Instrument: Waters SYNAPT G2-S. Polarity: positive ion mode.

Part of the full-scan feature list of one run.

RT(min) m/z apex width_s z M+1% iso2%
8.27 223.074 3.5e2 9 - - -
8.27 511.073 3.3e2 3 - - -
8.27 161.049 7.2e2 1 - - -
8.27 161.022 4.3e2 3 - - -
8.27 313.026 3.2e2 5 - - -
8.28 313.028 5.1e2 14 - - -
8.28 281.122 3.8e2 1 - - -
8.28 237.056 6.4e2 10 - - -
8.28 321.136 3.7e2 5 - - -
8.28 239.014 3.3e2 26 - - -
8.31 178.055 4.3e2 8 - - -
8.31 251.065 4.2e2 7 - - -
8.31 340.176 3.8e2 3 - - -
8.32 106.979 4.8e2 4 - - -
8.32 252.111 3.9e2 4 - - -
8.32 365.181 3.4e2 5 - - -
8.33 280.130 4.4e2 9 - - -
8.33 293.078 4.8e2 11 - - -
8.33 194.974 4.7e2 5 - - -
8.33 184.989 3.7e2 5 - - -
8.33 275.248 3.4e2 10 - - -
8.33 233.096 4.6e2 8 - - -
8.33 395.050 3.9e2 10 - - -
8.33 273.139 3.6e2 8 - - -
8.34 354.156 5.8e2 5 - - -
8.34 300.277 5.2e2 10 - - -
8.34 411.096 5.0e2 9 - - -
8.34 323.172 4.6e2 5 - - -
8.34 254.105 3.8e2 3 - - -
8.36 367.109 4.3e2 5 - - -
8.36 239.019 3.3e2 11 - - -
8.41 251.035 3.3e2 6 - - -
8.43 251.027 4.9e2 2 - - -
8.44 264.097 3.6e2 8 - - -
8.44 389.208 3.5e2 2 - - -
8.44 281.144 6.1e2 11 - - -
8.44 250.067 5.6e2 1 - - -
8.44 254.106 4.6e2 4 - - -
8.44 255.218 3.6e2 1 - - -
8.45 254.102 3.7e2 2 - - -
